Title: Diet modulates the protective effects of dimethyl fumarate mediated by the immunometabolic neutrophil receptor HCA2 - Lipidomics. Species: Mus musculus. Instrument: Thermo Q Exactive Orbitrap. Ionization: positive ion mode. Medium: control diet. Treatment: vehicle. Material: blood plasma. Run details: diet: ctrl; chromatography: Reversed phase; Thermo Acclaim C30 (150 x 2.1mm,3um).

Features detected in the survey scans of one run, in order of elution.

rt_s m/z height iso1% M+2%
1292 259.242 6.1e6 21 -
1292 257.226 5.9e6 19 -
1292 670.630 4.3e6 - -
1292 288.276 3.1e6 - -
1292 2015.810 2.8e6 - -
1292 2018.826 1.7e6 - -
1292 386.377 1.5e6 - -
1292 619.565 1.3e6 - -
1292 314.291 1.1e6 - -
1294 866.816 7.3e6 51 -
1294 563.540 6.6e6 - -
1294 723.604 6.4e6 60 -
1294 2618.333 5.3e6 77 55
1294 830.796 3.2e6 70 -
1294 1372.192 1.6e6 132 -
1294 804.780 1.4e6 - -
1294 271.241 1.3e6 - -
1297 1031.951 8.7e6 89 -
1297 1346.169 6.8e6 112 -
1297 836.805 6.4e6 - -
1297 592.574 6.2e6 - -
1297 949.819 3.5e6 - -
1297 923.804 3.4e6 - -
1297 1994.748 2.3e6 - -
1297 872.817 2.2e6 - -
1297 1314.205 2.1e6 - -
1297 996.893 2.1e6 77 -
1297 861.768 1.6e6 - -
1300 1984.764 1.0e7 - -
1300 1952.786 8.3e6 68 44
1300 893.794 7.8e6 64 -
1300 633.582 6.3e6 39 -
1300 575.503 6.2e6 - -
1300 706.649 5.1e6 54 -
1300 1996.766 4.7e6 113 -
1300 654.619 4.2e6 - -
1300 897.827 4.0e6 - -
1300 744.665 3.4e6 - -
1300 1945.740 2.7e6 - -
1300 1312.187 2.3e6 - -
1300 975.836 1.7e6 - -
1300 1927.782 1.3e6 - -
1303 1277.189 9.7e6 - -
1303 1350.199 8.7e6 48 -
1303 938.855 6.5e6 74 -
1303 1279.202 5.9e6 56 -
1303 870.828 5.3e6 - -
1303 919.809 5.3e6 69 -
1303 1010.911 5.2e6 67 -
1303 940.869 4.8e6 68 -
1303 607.566 4.6e6 39 -
1303 844.812 4.2e6 - -
1303 1045.967 3.7e6 79 -
1303 818.796 3.5e6 58 -
1303 1155.026 2.6e6 - -
1303 1297.160 2.4e6 - -
1303 659.598 2.2e6 51 -
1303 943.809 2.1e6 - -
1303 615.571 2.0e6 - -
1303 966.884 1.8e6 - -
1303 1008.896 1.7e6 75 -
1303 1081.957 1.5e6 79 -
1303 661.613 1.3e6 - -
1303 1181.045 1.2e6 - -
1305 989.850 3.9e6 64 -
1305 876.840 3.2e6 - -
1305 2007.845 2.4e6 - -
1305 1129.011 2.2e6 - -
1305 579.571 2.2e6 - -
1305 902.855 1.8e6 - -
1305 945.822 1.8e6 - -
1305 725.616 1.5e6 - -
1305 635.598 1.5e6 - -
1305 1034.910 7.4e5 - -
1305 879.744 6.8e5 - -
1308 884.843 5.9e6 60 -
1308 863.783 4.7e6 58 -
1308 998.911 4.5e6 65 -
1308 561.560 3.2e6 - -
1308 925.819 2.7e6 - -
1308 806.796 2.6e6 - -
1308 951.834 2.4e6 - -
1308 977.849 1.8e6 - -
1308 947.839 1.4e6 - -
1311 674.671 9.1e6 - -
1311 894.848 6.5e6 74 20
1311 942.884 5.3e6 82 -
1311 287.273 5.1e6 26 -
1311 643.602 4.0e6 51 -
1311 535.544 2.7e6 - -
1311 837.767 2.5e6 - -
1311 1968.820 2.2e6 - -
1311 559.544 2.1e6 - -
1311 652.608 1.7e6 - -
1314 869.793 4.7e6 - -
1314 737.695 4.2e6 56 -
1314 899.843 3.6e6 54 -
1314 1942.804 1.6e6 - -
1314 285.257 1.2e6 - -
1314 1024.927 8.1e5 - -
1317 895.809 1.1e7 56 -
1317 1299.256 9.3e6 - -
1317 872.843 6.5e6 - -
1317 993.939 5.9e6 - -
1317 921.824 5.5e6 61 -
1317 838.822 5.5e6 68 -
1317 1964.872 4.0e6 93 56
1317 874.833 1.6e6 - -
1317 1157.044 1.1e6 - -
1317 573.560 1.1e6 - -
1317 992.902 9.9e5 - -
1319 846.827 9.6e6 59 -
1319 1929.796 9.1e6 144 -
1319 682.649 8.5e6 57 -
1319 647.573 6.3e6 42 -
1319 991.866 4.3e6 49 -
1319 1342.298 3.6e6 - -
1319 1338.204 3.4e6 99 61
1319 939.834 3.3e6 54 -
1319 851.783 2.8e6 - -
1319 1034.970 2.4e6 - -
1319 1038.942 2.4e6 64 -
1319 820.811 2.0e6 - -
1319 967.889 1.9e6 - -
1319 549.560 1.6e6 - -
1319 1995.840 7.5e5 - -
1322 1312.189 8.1e6 101 52
1322 1905.802 7.5e6 137 -
1322 1012.926 6.9e6 70 -
1322 1936.768 6.4e6 152 103
1322 965.851 4.7e6 50 -
1322 904.870 3.5e6 66 -
1322 1314.277 3.3e6 115 -
1322 1348.267 3.2e6 - -
1322 687.604 2.9e6 58 -
1322 878.854 2.7e6 - -
1322 1964.788 2.7e6 65 42
1322 1290.208 2.4e6 - -
1322 656.634 2.3e6 - -
1322 968.901 2.3e6 68 -
1322 930.886 2.0e6 72 -
1322 1976.783 1.5e6 - -
1322 605.586 1.0e6 - -
1322 883.809 9.7e5 - -
1322 1297.163 7.4e5 - -
1325 834.828 1.1e7 57 -
1325 948.896 1.0e7 63 21
1325 974.912 9.4e6 65 -
1325 886.859 8.7e6 67 -
1325 1000.927 7.3e6 70 -
1325 1286.176 5.7e6 106 54
1325 645.618 4.3e6 41 -
1325 891.815 3.1e6 62 -
1325 561.561 3.0e6 - -
1325 1195.126 2.5e6 89 -
1325 953.851 1.8e6 58 -
1325 909.826 1.6e6 62 -
1325 1953.798 1.4e6 55 -
1325 1027.946 1.4e6 - -
1325 1352.220 1.3e6 91 -
1325 701.621 1.1e6 - -
1325 1361.279 1.1e6 - -
1325 589.592 1.0e6 - -
1325 1017.883 9.6e5 - -
1325 587.577 9.4e5 - -
1325 697.670 9.3e5 - -
1325 1974.876 9.2e5 - -
1325 661.590 8.9e5 - -
1325 1064.958 7.5e5 - -
1328 865.800 6.2e6 63 -
1328 922.880 4.7e6 58 20
1328 839.784 4.2e6 60 -
1328 808.813 4.2e6 54 -
1328 813.768 2.3e6 - -
1328 979.867 2.0e6 73 -
1328 563.577 2.0e6 35 -
1328 1005.883 1.4e6 77 -
1328 927.834 9.8e5 70 -
1328 975.872 9.3e5 68 -
1328 1979.813 8.4e5 - -
1328 1052.960 8.2e5 - -
1328 902.865 8.0e5 - -
1328 643.602 7.6e5 - -
1331 949.857 5.5e6 67 -
1331 927.877 1.0e6 - -
1331 1550.438 6.0e5 97 -
1331 552.507 5.1e5 - -
1331 1524.423 4.3e5 - -
1331 1576.457 3.8e5 - -
1331 1185.075 3.5e5 114 -
1334 866.856 7.8e6 56 -
1334 871.811 7.4e6 58 -
1334 621.618 6.3e6 43 -
1334 848.845 3.8e6 54 14
1334 874.860 3.7e6 63 -
1334 967.868 3.5e6 63 -
1334 1040.960 2.5e6 75 -
1334 853.800 2.3e6 57 -
1334 879.816 2.1e6 66 -
1334 900.876 1.7e6 - -
